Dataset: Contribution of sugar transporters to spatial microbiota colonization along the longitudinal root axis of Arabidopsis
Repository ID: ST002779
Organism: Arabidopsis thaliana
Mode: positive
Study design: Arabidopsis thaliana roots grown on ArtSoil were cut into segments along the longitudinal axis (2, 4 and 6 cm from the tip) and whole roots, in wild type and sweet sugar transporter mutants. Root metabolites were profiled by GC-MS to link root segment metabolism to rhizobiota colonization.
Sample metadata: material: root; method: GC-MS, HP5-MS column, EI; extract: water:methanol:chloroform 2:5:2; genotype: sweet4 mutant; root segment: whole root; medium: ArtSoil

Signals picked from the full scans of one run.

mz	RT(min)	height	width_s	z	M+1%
163.0	5.12	2.4e4	1	1	16
176.1	5.13	1.5e5	1	1	17
146.1	5.13	1.0e5	1	-	-
191.1	5.13	1.9e4	1	-	-
171.1	5.15	4.7e5	1	1	18
186.1	5.15	3.1e4	1	1	19
155.0	5.15	1.9e4	1	-	-
64.0	5.15	1.7e4	1	-	-
151.0	5.15	2.5e5	1	1	14
258.1	5.15	5.5e4	1	1	18
204.1	5.15	4.9e4	1	1	20
66.0	5.15	4.2e4	2	1	12
192.0	5.15	1.9e4	1	1	19
133.0	5.15	1.5e4	2	-	-
166.0	5.15	1.5e4	1	1	12
94.5	5.15	1.5e4	1	-	-
162.0	5.15	1.4e4	1	-	-
138.0	5.15	1.4e4	1	-	-
117.0	5.27	1.6e4	2	-	-
133.0	5.27	1.4e4	2	-	-
191.0	5.27	2.0e4	1	1	18
184.0	5.34	3.7e5	1	1	11
134.0	5.34	3.0e5	2	1	10
214.0	5.34	1.7e5	1	1	12
229.1	5.34	6.8e4	1	1	14
103.0	5.34	6.4e4	1	-	-
143.0	5.34	4.7e4	1	1	9
140.0	5.34	3.4e4	1	1	8
120.0	5.34	2.6e4	1	1	12
118.0	5.34	1.9e4	2	-	-
91.0	5.34	1.7e4	2	-	-
73.1	5.37	4.9e5	2	1	10
200.0	5.37	3.6e5	1	1	12
89.0	5.37	5.1e4	1	-	-
108.0	5.37	5.1e4	1	1	11
199.0	5.37	3.6e4	2	-	-
88.1	5.37	3.6e4	1	-	-
80.0	5.37	3.1e4	1	-	-
81.0	5.37	2.2e4	1	-	-
119.0	5.37	1.6e4	1	-	-
157.0	5.37	1.5e4	1	1	10
191.1	5.39	4.4e4	2	1	19
103.0	5.39	3.3e4	1	-	-
281.0	5.40	9.7e4	1	1	28
133.0	5.40	1.7e4	3	-	-
221.1	5.41	1.9e5	1	1	23
263.1	5.41	4.6e4	1	1	28
205.0	5.41	1.9e4	1	1	24
207.0	5.41	1.8e4	2	1	22
265.0	5.41	1.6e4	1	1	24
132.0	5.47	1.6e4	2	-	-
71.1	5.51	3.3e4	1	-	-
85.1	5.51	2.4e4	2	-	-
70.1	5.51	1.5e4	2	-	-
113.0	5.58	4.0e4	2	1	12
281.0	5.64	4.1e4	1	1	28
71.1	5.75	3.6e4	1	-	-
102.1	5.82	3.2e4	3	-	-
131.1	5.87	6.0e4	2	-	-
152.0	5.94	2.7e5	1	1	13
166.0	5.94	3.8e4	2	-	-
167.0	5.94	3.4e4	1	1	20
122.0	5.94	1.5e4	1	-	-
207.0	5.97	2.6e5	1	1	20
295.1	5.97	7.2e4	1	-	-
296.1	5.97	2.6e4	1	-	-
191.0	5.97	1.6e4	1	1	21
297.1	5.97	1.5e4	1	1	26
71.1	6.14	4.1e4	1	-	-
85.1	6.14	3.3e4	2	-	-
207.0	6.17	4.6e5	1	1	21
295.1	6.17	1.3e5	1	1	31
191.0	6.17	2.6e4	1	1	20
279.1	6.17	1.6e4	1	1	28
199.0	6.18	5.9e4	1	1	13
71.1	6.20	1.5e4	2	-	-
147.1	6.22	5.3e5	2	1	16
117.1	6.22	3.5e5	1	1	12
73.1	6.22	3.3e5	2	1	9
191.1	6.22	9.2e4	1	1	22
190.1	6.22	8.8e4	1	-	-
66.0	6.22	3.8e4	2	-	-
133.0	6.22	3.0e4	1	-	-
88.0	6.22	2.2e4	1	-	-
219.1	6.22	3.5e4	1	1	20
173.1	6.31	2.2e4	1	1	15
154.0	6.57	1.4e4	1	-	-
201.1	6.62	5.5e4	1	1	16
83.1	6.62	1.9e4	1	-	-
71.1	6.63	2.1e4	2	-	-
85.1	6.63	1.5e4	2	-	-
105.0	6.65	1.8e4	1	-	-
187.1	6.68	2.2e4	1	1	15
103.0	6.68	1.9e4	2	1	15
116.1	6.69	1.4e5	2	1	13
102.1	6.87	2.9e4	1	-	-
169.1	6.88	4.2e4	1	1	12
154.1	6.88	4.0e4	1	-	-
97.1	6.88	3.8e4	2	1	11
83.1	6.88	3.6e4	2	1	11
